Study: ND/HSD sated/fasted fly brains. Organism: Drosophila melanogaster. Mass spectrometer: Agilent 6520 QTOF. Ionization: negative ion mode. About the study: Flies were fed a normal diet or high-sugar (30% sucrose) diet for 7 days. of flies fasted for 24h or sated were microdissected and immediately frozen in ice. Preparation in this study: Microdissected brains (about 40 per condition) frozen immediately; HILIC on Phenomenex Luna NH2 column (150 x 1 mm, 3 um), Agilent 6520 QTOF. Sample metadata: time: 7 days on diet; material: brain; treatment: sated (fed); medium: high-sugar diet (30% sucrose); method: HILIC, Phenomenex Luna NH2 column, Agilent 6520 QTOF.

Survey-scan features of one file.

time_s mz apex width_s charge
645 1041.041 4.0e3 4 -
647 188.938 5.6e3 10 -
650 176.983 1.0e4 12 -
651 286.972 4.4e3 9 -
651 352.944 3.6e3 8 -
654 368.975 5.8e3 7 -
656 329.026 1.4e4 7 1
656 451.017 5.7e3 7 -
656 222.979 4.5e3 7 -
658 806.002 1.7e4 7 -
658 119.075 7.0e3 7 -
661 410.986 1.8e4 7 1
661 362.897 4.0e3 7 -
662 328.982 1.4e4 7 -
662 805.984 1.2e4 7 -
662 402.974 7.1e3 7 -
662 263.010 6.7e3 7 -
662 176.982 6.5e3 7 -
662 119.034 6.4e3 7 -
662 532.980 5.7e3 7 -
662 450.978 4.9e3 7 -
662 508.937 4.2e3 7 -
663 141.016 2.6e5 7 1
663 427.016 1.4e4 7 1
663 118.968 1.3e4 7 -
663 574.990 1.2e4 7 1
663 246.980 1.1e4 7 -
663 468.944 8.7e3 7 -
663 509.018 8.3e3 7 1
663 320.969 8.2e3 7 -
663 304.938 7.1e3 7 -
663 181.008 5.7e3 7 -
663 738.991 5.3e3 10 -
663 590.941 5.0e3 7 -
663 614.981 4.7e3 7 -
664 116.971 3.6e4 7 -
664 175.042 1.5e4 7 -
664 492.988 1.3e4 7 1
664 550.947 9.2e3 7 -
664 632.945 7.2e3 7 -
664 484.975 5.8e3 7 -
664 526.902 4.4e3 7 -
664 282.973 3.7e3 7 -
667 551.064 2.3e4 22 1
667 411.027 1.6e4 19 1
667 175.085 1.6e4 9 1
667 329.026 1.2e4 19 1
667 550.983 9.9e3 23 -
667 263.056 6.2e3 23 -
667 485.014 6.1e3 23 -
667 739.008 5.1e3 15 -
667 508.974 4.4e3 19 -
667 388.981 3.7e3 19 -
668 141.058 3.0e5 23 1
668 387.067 7.7e4 22 1
668 305.066 6.5e4 23 -
668 469.066 4.1e4 22 1
668 223.063 2.9e4 23 1
668 345.057 2.1e4 23 1
668 427.057 1.4e4 23 1
668 633.060 1.2e4 22 -
668 575.024 1.2e4 19 1
668 386.984 9.9e3 23 -
668 247.025 9.7e3 19 -
668 468.984 8.8e3 23 -
668 181.051 5.7e3 23 -
668 177.025 4.9e3 23 -
668 590.973 4.6e3 19 -
668 552.977 4.0e3 22 -
668 222.979 3.8e3 23 -
669 59.047 5.1e4 23 1
669 806.003 2.5e4 9 -
669 1040.038 1.8e4 5 -
669 119.075 1.5e4 7 -
669 982.997 1.1e4 4 -
669 609.017 9.6e3 11 -
669 365.020 8.5e3 23 -
669 632.976 7.4e3 23 -
669 199.018 6.2e3 23 -
669 806.989 4.2e3 13 -
669 672.965 3.8e3 14 -
671 611.013 3.7e3 23 -
672 59.014 4.8e4 8 -
672 223.018 2.6e4 8 -
672 402.973 8.1e3 8 -
672 608.904 6.4e3 8 -
672 444.900 4.3e3 8 -
672 614.980 3.9e3 8 -
672 552.032 3.7e3 8 -
673 444.982 2.0e4 8 -
673 320.970 9.2e3 8 -
673 386.942 9.1e3 8 -
673 364.977 9.0e3 8 -
673 509.018 7.5e3 8 -
673 256.932 4.0e3 8 -
674 690.986 6.4e3 8 -
674 526.939 5.9e3 23 -
675 116.971 4.7e4 8 1
675 362.979 2.7e4 8 -
675 280.977 1.4e4 8 -
